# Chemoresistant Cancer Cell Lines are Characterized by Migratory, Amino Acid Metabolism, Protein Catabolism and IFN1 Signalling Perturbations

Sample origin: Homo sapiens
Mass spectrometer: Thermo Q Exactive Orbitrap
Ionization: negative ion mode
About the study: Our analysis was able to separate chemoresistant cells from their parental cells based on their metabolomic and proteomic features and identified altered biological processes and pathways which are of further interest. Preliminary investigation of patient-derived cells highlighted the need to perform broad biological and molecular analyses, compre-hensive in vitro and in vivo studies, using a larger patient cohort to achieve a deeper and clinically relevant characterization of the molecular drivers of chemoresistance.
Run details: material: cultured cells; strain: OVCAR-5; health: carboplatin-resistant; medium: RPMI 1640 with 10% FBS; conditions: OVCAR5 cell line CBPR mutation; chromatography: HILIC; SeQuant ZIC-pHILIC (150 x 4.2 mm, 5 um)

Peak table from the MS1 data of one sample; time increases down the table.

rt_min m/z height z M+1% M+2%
16.61 289.1147 2.6e5 - - -
16.61 462.9492 2.2e5 - - -
16.62 260.9602 1.5e6 - - -
16.62 230.9123 1.3e6 - - -
16.62 232.9099 1.0e6 - - -
16.62 238.9784 2.7e5 - - -
16.62 473.9396 2.3e5 - - -
16.64 216.9960 3.8e5 - - -
16.64 321.8425 3.2e5 - - -
16.64 406.9165 3.0e5 - - -
16.64 179.0557 2.4e5 - - -
16.64 95.9800 2.3e5 - - -
16.65 587.0284 1.7e6 1 18 -
16.65 609.0107 8.0e5 - - -
16.65 132.9948 4.8e5 - - -
16.65 133.0306 4.7e5 - - -
16.65 630.9921 4.4e5 - - -
16.65 671.0104 3.8e5 - - -
16.65 285.7989 3.6e5 - - -
16.65 714.9745 2.5e5 - - -
16.65 100.9963 2.3e5 - - -
16.67 229.7905 3.1e5 - - -
16.68 180.8126 3.5e5 - - -
16.68 323.6939 3.0e5 - - -
16.71 566.0498 5.1e5 - - -
16.71 649.0034 2.5e5 - - -
16.74 216.8300 2.2e6 - - -
16.74 405.6586 6.8e5 - - -
16.76 403.6607 1.2e6 - - -
16.76 399.6650 4.9e5 - - -
16.76 134.8758 3.5e5 - - -
16.76 134.8819 2.2e5 - - -
16.77 118.8967 2.3e6 - - -
16.77 387.6931 1.1e6 - - -
16.77 401.6629 1.1e6 - - -
16.79 134.8539 2.9e5 - - -
16.79 321.6961 2.4e5 - - -
16.82 96.9878 4.6e5 - - -
16.83 98.9336 3.0e5 - - -
16.91 486.9940 2.5e5 - - -
16.91 447.0618 2.5e5 - - -
16.93 425.0797 7.4e5 1 16 -
16.96 275.0883 7.4e5 1 18 -
16.97 189.0514 4.5e5 - - -
17.00 332.6594 9.4e5 - - -
17.00 259.0220 7.2e5 - - -
17.00 334.6573 6.4e5 - - -
17.00 271.9998 3.4e5 - - -
17.02 328.6645 3.4e5 - - -
17.05 116.0715 6.6e5 - - -
17.05 165.0190 3.4e5 - - -
17.06 214.7976 2.2e6 - - -
17.06 316.7260 2.2e6 - - -
17.06 381.6991 1.5e6 - - -
17.06 238.7561 9.8e5 - - -
17.06 330.6618 7.9e5 - - -
17.06 474.6278 4.7e5 - - -
17.06 318.7238 4.4e5 - - -
17.06 134.8547 2.2e5 - - -
17.08 218.7928 3.7e5 - - -
17.09 219.5623 3.2e5 - - -
17.12 476.6258 2.8e5 - - -
17.14 303.0829 7.7e5 - - -
17.14 440.1314 4.2e5 - - -
17.15 94.9804 2.6e6 - - -
17.17 297.7653 3.5e5 - - -
17.17 283.8008 2.5e5 - - -
17.18 249.7815 2.3e5 - - -
17.20 295.7682 4.7e5 - - -
17.22 278.9518 5.6e5 - - -
17.23 219.0481 5.5e5 - - -
17.23 245.0274 5.0e5 - - -
17.23 242.0515 4.4e5 - - -
17.23 253.9579 4.0e5 - - -
17.25 263.0381 2.4e6 1 11 -
17.25 201.0378 2.2e6 - - -
17.25 241.0302 8.9e5 - - -
17.25 678.0546 2.5e5 1 61 -
17.26 513.3284 1.4e6 - - -
17.26 161.0453 1.1e6 - - -
17.26 215.0324 1.1e6 1 10 31
17.26 739.4963 6.4e5 - - -
17.26 285.0200 5.9e5 - - -
17.26 251.9603 5.7e5 - - -
17.26 655.1077 5.3e5 - - -
17.26 337.0240 4.7e5 - - -
17.26 277.0326 3.3e5 - - -
17.28 672.0574 9.1e5 - - -
17.28 154.0619 8.7e5 - - -
17.28 276.9540 8.3e5 - - -
17.28 697.0373 3.1e5 - - -
17.28 335.5254 2.4e5 - - -
17.28 367.1046 2.3e5 - - -
17.29 673.0575 2.1e6 1 52 74
17.29 633.1255 1.4e6 1 28 -
17.29 677.0491 9.4e5 - - -
17.29 371.2180 8.6e5 - - -
17.29 299.0146 7.9e5 - - -
17.29 336.0251 5.5e5 2 57 -
17.31 130.0871 1.8e6 - - -
17.31 678.4989 2.6e5 - - -
17.31 195.0507 2.3e5 - - -
17.31 179.0864 2.3e5 - - -
17.32 175.0357 7.9e5 - - -
17.32 695.0399 4.0e5 1 45 -
17.32 205.8682 2.7e5 - - -
17.32 128.0351 2.5e5 - - -
17.32 203.8695 2.4e5 - - -
17.34 320.9963 3.5e5 - - -
17.34 132.0300 2.8e5 - - -
17.35 451.3280 2.0e6 - - -
17.35 514.3262 1.2e6 1 28 -
17.35 306.0765 8.4e5 - - -
17.35 677.4952 5.3e5 - - -
17.35 487.3049 5.0e5 1 35 -
17.37 90.0276 3.4e5 - - -
17.40 452.3313 5.9e5 - - -
17.40 740.4959 4.5e5 - - -
17.40 178.0506 2.6e5 - - -
17.40 744.0831 2.5e5 - - -
17.41 300.7583 4.2e5 - - -
17.41 198.8647 3.3e5 - - -
17.46 400.8674 3.0e5 - - -
17.47 184.9853 2.4e5 - - -
17.47 289.0676 2.3e5 - - -
17.49 264.9080 3.8e5 - - -
17.49 330.8799 2.6e5 - - -
17.54 370.8722 2.4e5 - - -
17.55 260.8919 2.3e5 - - -
17.58 98.9336 4.5e5 - - -
17.60 172.9576 3.7e5 - - -
17.60 241.0115 3.4e5 - - -
17.60 161.8843 2.6e5 - - -
17.61 159.8866 3.0e5 - - -
17.63 205.8683 2.3e5 - - -
17.64 94.9804 2.6e6 - - -
17.66 225.1605 2.4e6 - - -
17.66 334.6571 8.2e5 2 21 -
17.70 505.9875 1.1e6 - - -
17.72 332.6595 1.3e6 - - -
17.72 328.6643 4.6e5 - - -
17.73 302.1466 8.5e5 1 15 -
17.76 244.9055 2.9e5 - - -
17.80 212.7999 1.5e6 - - -
17.81 216.7952 1.4e6 - - -
17.81 330.6620 1.2e6 - - -
17.81 336.6544 3.3e5 - - -
17.81 293.1757 3.1e5 - - -
17.81 240.8894 2.5e5 - - -
17.86 205.8117 2.6e5 - - -
17.89 247.0570 4.7e5 - - -
17.89 226.1640 3.7e5 - - -
17.89 293.7701 3.2e5 - - -
17.89 261.0725 3.0e5 - - -
17.89 588.0743 2.6e5 - - -
17.90 204.9130 6.1e5 - - -
17.90 198.1054 3.0e5 - - -
17.93 260.8794 3.3e5 - - -
17.93 137.9537 2.4e5 - - -
17.93 174.9182 2.3e5 - - -
17.99 96.9694 2.4e6 - - -
17.99 192.8787 2.3e5 - - -
18.01 96.9354 8.4e5 - - -
18.01 342.8248 2.6e5 - - -
18.09 202.1527 5.1e5 - - -
18.10 95.9855 1.3e6 - - -
18.10 205.8117 2.4e5 - - -
18.16 94.9804 2.4e6 - - -
18.21 138.9412 8.4e5 - - -
18.22 283.2639 3.2e5 - - -
18.34 196.9255 4.4e5 - - -
18.34 176.0714 4.4e5 - - -
18.34 303.7304 3.1e5 - - -
18.44 200.9416 6.1e5 - - -
18.44 282.8873 4.4e5 - - -
18.44 278.7970 3.1e5 - - -
18.47 94.9804 2.2e6 - - -
18.48 208.8334 2.6e5 - - -
18.48 604.0691 2.3e5 - - -
18.50 182.9310 1.1e6 - - -
18.54 272.8383 5.1e5 - - -
18.54 382.8431 3.5e5 - - -
18.54 176.8170 2.5e5 - - -
18.56 620.7112 2.6e5 - - -
18.56 116.9501 2.6e5 - - -
18.56 278.8515 2.4e5 - - -
18.57 320.8428 8.2e5 - - -
18.57 389.6911 2.8e5 - - -
18.57 205.8116 2.8e5 - - -
18.60 358.7985 6.9e5 - - -
18.60 206.8361 4.4e5 - - -
18.62 205.8520 2.8e5 - - -
18.62 134.8757 2.5e5 - - -
18.62 575.6856 2.2e5 - - -
18.62 188.9801 2.2e5 - - -
18.63 414.7652 3.5e5 - - -
18.66 190.8916 6.0e5 - - -
18.68 276.8531 8.1e5 - - -
18.68 222.8848 4.9e5 - - -
18.70 262.9029 1.2e6 - - -
18.70 420.7994 6.0e5 - - -
18.70 362.8597 5.2e5 - - -
18.71 129.0191 1.1e6 - - -
18.71 472.7452 3.6e5 - - -
18.71 261.9087 3.6e5 - - -
18.71 160.9267 3.0e5 - - -
18.71 116.9738 2.5e5 - - -
18.73 96.9598 2.6e6 - - -
18.73 366.8869 4.3e5 - - -
18.73 466.8433 3.2e5 - - -
18.73 504.7989 2.4e5 - - -
18.74 194.8682 1.4e6 - - -
18.74 178.8149 3.9e5 - - -
18.74 116.9432 3.4e5 - - -
18.74 160.9227 2.8e5 - - -
18.74 637.6871 2.7e5 - - -
18.74 205.7947 2.3e5 - - -
18.76 209.8274 2.3e6 - - -
18.76 266.9312 8.0e5 - - -
18.76 111.0084 6.5e5 - - -
18.76 256.8696 5.1e5 - - -
18.76 116.9674 2.8e5 - - -
18.77 328.9311 7.0e5 - - -
18.77 600.7281 5.7e5 - - -
18.77 410.7395 4.4e5 - - -
18.77 428.8874 4.2e5 - - -
18.77 520.7554 3.8e5 - - -
18.77 95.0060 2.7e5 - - -
18.79 234.8718 5.6e5 - - -
18.79 204.8379 4.9e5 - - -
18.79 572.6988 3.2e5 - - -
18.79 100.9644 2.3e5 - - -
18.80 196.8664 1.3e6 - - -
18.80 196.9160 1.1e6 - - -
18.80 372.7825 9.8e5 - - -
18.80 472.7398 6.3e5 - - -
18.80 334.8277 5.6e5 - - -
18.80 192.8797 5.0e5 - - -
18.80 172.9169 5.0e5 - - -
18.80 152.9262 4.3e5 - - -
18.80 136.9136 4.0e5 - - -
18.80 252.9326 3.3e5 - - -
18.80 98.9557 2.8e5 - - -
18.82 272.8267 2.3e6 - - -
18.82 274.8246 6.6e5 - - -
18.82 328.7930 3.9e5 - - -
18.82 510.6973 3.2e5 - - -
18.82 678.4994 3.0e5 - - -
18.83 87.0085 4.2e5 - - -
18.83 540.7264 3.0e5 - - -
18.83 404.8434 2.8e5 - - -
18.85 237.8642 8.2e5 - - -
18.85 140.9786 5.5e5 - - -
18.85 548.6533 2.4e5 - - -
18.85 182.9100 2.4e5 - - -
18.85 268.9552 2.2e5 - - -
18.86 474.7280 1.2e6 - - -
18.86 676.6393 4.4e5 - - -
18.86 160.9630 4.1e5 - - -
18.88 105.9356 2.1e6 - - -
18.88 240.8565 5.2e5 - - -
18.88 460.8170 4.3e5 - - -
18.88 612.6415 3.9e5 - - -
18.88 712.5986 3.3e5 - - -
18.88 116.9680 3.2e5 - - -
18.89 200.9029 2.3e6 - - -
18.89 360.8614 1.9e6 - - -
18.89 141.9735 1.0e6 - - -
18.89 160.9244 2.8e5 - - -
18.91 498.7733 1.8e6 - - -
18.91 300.8590 1.8e6 - - -
18.91 512.6831 8.0e5 - - -
18.91 402.8141 2.5e5 - - -
18.92 294.8248 1.1e6 - - -
18.92 500.7718 7.4e5 - - -
18.92 242.8946 7.1e5 - - -
18.92 119.0014 6.7e5 - - -
18.92 97.9836 5.7e5 - - -
18.92 698.6859 5.5e5 - - -
18.92 179.9292 3.9e5 - - -
18.92 392.7826 3.4e5 - - -
18.92 836.5973 2.4e5 - - -
18.94 376.7706 1.4e6 - - -
18.94 430.7383 1.2e6 - - -
18.94 98.9489 4.9e5 - - -
18.94 798.6418 3.8e5 - - -
18.94 700.6844 3.7e5 - - -
18.94 144.9542 3.3e5 - - -
18.94 614.6391 2.4e5 - - -
18.95 185.8680 2.5e6 - - -
18.95 254.8718 2.2e6 - - -
18.95 674.6409 6.9e5 - - -
18.95 189.8644 6.0e5 - - -
18.95 774.5991 2.9e5 - - -
18.97 177.9311 1.9e6 - - -
18.97 400.8153 1.6e6 1 9 -
18.97 738.6401 4.5e5 - - -
18.97 487.7503 2.8e5 - - -
18.97 586.7088 2.5e5 - - -
18.97 458.7549 2.5e5 - - -
18.97 714.5953 2.4e5 - - -
18.97 205.8657 2.4e5 - - -
18.98 338.8148 2.6e6 - - -
18.98 598.7298 1.1e6 - - -
18.98 337.8203 4.1e5 - - -
18.98 440.7702 3.8e5 - - -
18.98 210.8815 3.4e5 - - -
18.98 134.9252 3.2e5 - - -
18.98 160.9600 2.6e5 - - -
18.98 160.9726 2.5e5 - - -
18.98 116.9758 2.3e5 - - -
19.00 536.7288 2.4e6 1 15 47
19.00 438.7712 2.1e6 - - -
19.00 156.9132 1.1e6 - - -
19.00 638.6834 7.5e5 - - -
19.00 576.6840 3.8e5 - - -
19.00 340.8136 3.1e5 - - -
19.00 378.7690 2.5e5 - - -
19.00 496.7109 2.4e5 - - -
19.01 636.6852 1.3e6 - - -
19.01 736.6420 6.5e5 - - -
19.01 218.9132 6.2e5 - - -
19.01 476.7267 5.9e5 - - -
19.01 399.8205 2.9e5 - - -
19.01 606.6845 2.8e5 - - -
19.03 172.9255 6.5e5 - - -
19.03 432.7368 6.1e5 - - -
19.03 437.7757 3.8e5 - - -
19.03 800.6407 2.8e5 - - -
19.05 574.6847 6.3e5 - - -
19.05 116.9507 3.0e5 - - -
19.06 514.6821 4.8e5 - - -
19.06 299.8645 3.6e5 - - -
19.06 98.9488 3.1e5 - - -
19.06 372.7930 2.6e5 - - -
19.08 486.7515 3.0e5 - - -
19.11 272.8380 4.7e5 - - -
19.11 354.8271 2.6e5 - - -
19.12 187.8662 2.2e6 - - -
19.12 107.9338 9.2e5 - - -
19.14 276.7987 6.6e5 - - -
19.14 116.9682 2.8e5 - - -
19.14 134.8756 2.5e5 - - -
19.15 274.8006 4.3e5 - - -
19.15 98.9489 3.9e5 - - -
19.21 134.8544 2.4e5 - - -
19.23 94.9804 2.0e6 - - -
19.23 116.9504 2.5e5 - - -
19.26 203.8141 2.3e5 - - -
19.27 134.8756 2.3e5 - - -
19.30 116.9692 2.3e5 - - -
19.41 94.9804 1.9e6 - - -
19.53 205.8117 2.4e5 - - -
19.62 616.9819 2.7e5 - - -
19.64 94.9804 2.0e6 - - -
19.64 579.0259 1.1e6 1 20 -
19.82 482.9602 2.5e5 - - -
19.88 205.8682 2.4e5 - - -
19.90 94.9804 1.9e6 - - -
20.02 94.9804 2.0e6 - - -
20.11 94.9804 1.9e6 - - -
20.15 214.7976 1.6e6 - - -
20.21 320.0618 2.5e6 1 14 3
20.21 159.5273 3.3e5 - - -
20.22 302.0512 2.8e5 - - -
20.24 204.9130 3.4e5 - - -
20.25 94.9804 1.9e6 - - -
20.25 212.7999 1.1e6 - - -
20.27 238.7561 6.7e5 - - -
20.35 94.9804 1.9e6 - - -
20.35 218.7929 2.8e5 - - -
20.35 192.8788 2.3e5 - - -
20.36 96.9694 1.5e6 - - -
20.36 336.6547 2.4e5 - - -
20.42 90.9711 3.7e5 - - -
20.44 216.7952 9.2e5 - - -
20.44 216.9810 3.3e5 - - -
20.44 328.6643 3.3e5 - - -
20.55 96.9694 1.5e6 - - -
20.55 330.6620 8.6e5 - - -
20.56 332.6595 9.3e5 - - -
20.58 334.6571 5.7e5 - - -
20.59 90.9711 4.4e5 - - -
20.66 137.9537 3.3e5 - - -
20.67 100.9854 1.1e6 - - -
20.83 156.9430 2.7e5 - - -
20.84 90.9711 4.2e5 - - -
21.08 105.9356 1.0e6 - - -
21.12 514.3269 5.2e5 - - -
21.12 90.9711 4.5e5 - - -
21.14 96.9694 2.2e6 - - -
21.15 211.0063 2.5e5 - - -
21.17 285.1540 3.0e5 1 16 12
21.17 487.3050 2.8e5 - - -
21.17 251.0411 2.5e5 - - -
21.17 171.0748 2.3e5 - - -
21.19 100.9854 9.5e5 - - -
21.19 228.9807 4.7e5 1 8 76
21.23 105.9357 9.3e5 - - -
21.26 683.2662 2.7e5 1 32 -
